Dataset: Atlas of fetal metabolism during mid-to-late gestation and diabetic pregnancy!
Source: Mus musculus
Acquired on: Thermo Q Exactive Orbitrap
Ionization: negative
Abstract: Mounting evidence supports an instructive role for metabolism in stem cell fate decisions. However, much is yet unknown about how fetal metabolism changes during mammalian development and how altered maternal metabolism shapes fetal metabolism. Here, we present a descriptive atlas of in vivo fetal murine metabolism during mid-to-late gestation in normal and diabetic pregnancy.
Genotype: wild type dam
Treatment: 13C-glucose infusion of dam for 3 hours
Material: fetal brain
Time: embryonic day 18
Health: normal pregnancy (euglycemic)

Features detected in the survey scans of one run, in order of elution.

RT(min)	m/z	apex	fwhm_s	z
4.15	85.003	1.5e4	126	-
4.15	143.011	1.4e4	129	-
4.15	80.010	1.3e4	133	-
4.20	408.140	1.0e5	25	1
4.20	296.099	8.7e4	38	-
4.20	92.010	8.0e4	29	-
4.20	435.088	3.9e4	35	-
4.20	166.956	3.4e4	41	-
4.20	150.022	3.2e4	35	-
4.20	182.998	3.1e4	29	-
4.20	199.037	2.7e4	35	-
4.20	250.075	2.5e4	44	-
4.20	440.097	1.8e4	16	-
4.20	166.065	1.8e4	275	-
4.20	305.087	1.5e4	16	-
4.25	189.054	1.2e5	19	-
4.25	350.108	1.1e5	41	-
4.25	90.003	1.0e5	19	-
4.25	404.130	6.6e4	25	-
4.25	115.019	4.6e4	28	-
4.25	193.061	4.1e4	35	-
4.25	192.997	3.0e4	32	-
4.25	410.156	3.0e4	25	-
4.25	279.067	2.9e4	15	-
4.25	166.046	2.8e4	89	-
4.25	355.015	2.3e4	32	-
4.25	133.030	2.3e4	32	-
4.25	257.924	2.3e4	180	-
4.25	481.193	1.9e4	28	-
4.30	221.011	2.1e5	19	1
4.30	89.016	1.4e5	22	1
4.30	89.011	1.4e5	12	-
4.30	92.056	1.3e5	32	-
4.30	328.044	1.0e5	32	-
4.30	115.002	7.9e4	148	-
4.30	92.044	6.7e4	19	-
4.30	224.022	6.7e4	29	-
4.30	433.072	6.2e4	35	-
4.30	287.989	5.0e4	32	-
4.30	239.039	4.8e4	32	-
4.30	111.007	4.8e4	16	-
4.30	94.049	4.6e4	29	-
4.30	265.044	4.4e4	35	-
4.30	400.091	3.8e4	64	-
4.30	211.008	2.2e4	25	-
4.30	162.067	2.0e4	48	-
4.30	194.939	1.7e4	126	-
4.30	122.031	1.7e4	92	-
4.30	137.985	1.6e4	202	-
4.30	188.060	1.6e4	13	-
4.35	217.034	1.9e5	29	1
4.35	92.043	1.4e5	25	-
4.35	90.036	9.9e4	25	-
4.35	182.935	9.9e4	51	-
4.35	174.040	5.2e4	38	-
4.35	110.035	5.0e4	51	-
4.35	244.065	3.2e4	28	-
4.35	298.989	3.2e4	28	-
4.35	360.070	2.2e4	29	-
4.35	94.991	2.1e4	60	-
4.41	288.985	2.0e5	29	1
4.41	223.038	1.5e5	32	-
4.41	89.017	1.4e5	22	1
4.41	89.027	1.3e5	32	-
4.41	270.975	1.0e5	29	-
4.41	157.012	6.8e4	29	-
4.41	89.036	5.8e4	25	-
4.41	291.995	3.8e4	25	-
4.41	233.083	3.6e4	25	-
4.41	346.118	3.6e4	25	-
4.41	366.962	3.2e4	25	-
4.41	166.109	2.8e4	67	-
4.41	362.968	2.6e4	51	-
4.41	136.068	2.4e4	32	-
4.41	413.167	2.4e4	29	-
4.41	201.057	2.3e4	25	-
4.41	269.978	2.1e4	22	-
4.41	288.057	2.0e4	67	-
4.41	273.985	1.9e4	25	-
4.41	233.102	1.8e4	44	-
4.41	103.027	1.5e4	22	-
4.46	226.082	1.2e5	32	1
4.46	90.049	8.4e4	42	-
4.46	130.069	7.9e4	45	-
4.46	304.052	7.7e4	26	-
4.46	130.104	6.3e4	13	-
4.46	374.156	5.8e4	16	1
4.46	154.946	5.1e4	38	-
4.46	279.038	4.5e4	25	-
4.46	278.070	3.5e4	35	-
4.46	130.080	3.5e4	29	-
4.46	230.114	3.1e4	29	-
4.46	387.076	2.9e4	13	-
4.46	166.060	2.4e4	26	-
4.46	174.076	2.4e4	158	-
4.46	200.002	1.9e4	212	-
4.46	375.022	1.7e4	23	-
4.46	244.039	1.5e4	22	-
4.46	164.034	1.4e4	51	-
4.52	396.071	1.4e5	16	-
4.52	207.076	9.0e4	29	-
4.52	92.024	5.6e4	38	-
4.52	145.013	4.3e4	41	-
4.52	398.087	3.6e4	13	-
4.52	182.929	3.4e4	38	-
4.52	132.090	3.3e4	32	-
4.52	334.026	3.3e4	44	-
4.52	291.089	2.1e4	16	-
4.57	130.041	2.0e5	10	-
4.57	130.046	6.5e4	26	-
4.57	324.165	5.4e4	22	-
4.57	118.050	4.9e4	70	-
4.57	130.081	4.9e4	39	-
4.57	152.021	4.7e4	26	-
4.57	197.021	4.2e4	35	-
4.57	343.062	4.2e4	48	-
4.57	235.038	4.1e4	23	-
4.57	231.098	3.9e4	35	-
4.57	174.954	2.6e4	35	-
4.57	286.090	2.2e4	26	-
4.57	253.038	2.0e4	23	-
4.57	217.051	1.9e4	16	-
4.57	247.093	1.5e4	19	-
4.62	169.016	1.9e5	26	-
4.62	202.107	1.2e5	39	-
4.62	183.029	1.1e5	86	-
4.62	158.117	1.1e5	35	-
4.62	325.967	1.0e5	22	-
4.62	130.125	8.9e4	35	-
4.62	270.101	6.8e4	35	-
4.62	348.090	6.3e4	35	-
4.62	130.091	5.1e4	35	-
4.62	342.013	4.9e4	22	-
4.62	372.104	4.3e4	13	-
4.62	173.983	3.6e4	26	-
4.62	149.044	3.1e4	13	-
4.62	128.072	2.8e4	29	-
4.62	158.081	2.5e4	79	-
4.62	304.006	2.0e4	29	-
4.62	341.174	1.8e4	16	-
4.62	142.086	1.7e4	39	-
4.62	256.093	1.5e4	26	-
4.62	265.119	1.5e4	20	-
4.68	306.057	1.4e5	48	-
4.68	160.097	1.3e5	32	-
4.68	302.000	1.3e5	35	-
4.68	308.073	3.9e4	41	-
4.68	242.103	3.6e4	165	-
4.68	159.076	3.5e4	29	-
4.68	151.995	3.2e4	22	-
4.68	184.895	2.6e4	32	-
4.68	132.047	2.4e4	32	-
4.68	142.995	2.3e4	38	-
4.68	184.953	2.3e4	57	-
4.68	363.089	2.2e4	22	-
4.68	370.091	2.1e4	19	-
4.68	112.039	1.4e4	19	-
4.68	264.073	1.4e4	16	-
4.68	204.114	1.3e4	22	-
4.73	220.092	1.4e5	32	1
4.73	236.004	1.4e5	38	-
4.73	264.108	1.0e5	32	-
4.73	115.002	7.7e4	22	-
4.73	182.896	7.7e4	19	-
4.73	130.071	6.4e4	45	-
4.73	267.083	5.9e4	19	-
4.73	150.016	4.5e4	29	-
4.73	196.072	4.2e4	32	-
4.73	131.083	2.5e4	32	-
4.73	220.118	2.3e4	26	-
4.73	130.093	2.1e4	29	-
4.73	160.948	1.8e4	224	-
4.73	158.126	1.6e4	51	-
4.73	185.154	1.2e4	26	-
4.78	130.102	9.0e4	29	-
4.78	146.965	8.0e4	16	-
4.78	131.044	7.6e4	35	-
4.78	280.078	6.1e4	19	1
4.78	411.126	5.5e4	35	-
4.78	184.967	5.5e4	210	-
4.78	182.048	4.9e4	26	-
4.78	273.076	4.0e4	19	-
4.78	184.987	3.7e4	70	-
4.78	130.090	3.4e4	32	-
4.78	128.050	3.4e4	26	-
4.78	386.120	3.3e4	32	-
4.78	339.122	3.0e4	29	-
4.78	300.119	2.7e4	19	-
4.78	213.012	2.6e4	13	-
4.78	313.930	2.5e4	26	-
4.78	444.198	2.4e4	22	-
4.78	236.952	2.1e4	22	-
4.78	128.029	1.8e4	29	-
4.78	128.038	1.7e4	16	-
4.78	184.097	1.6e4	29	-
4.78	130.095	1.5e4	13	-
4.78	237.949	1.5e4	16	-
4.84	182.990	1.1e5	73	-
4.84	176.055	7.6e4	32	-
4.84	342.122	3.8e4	13	-
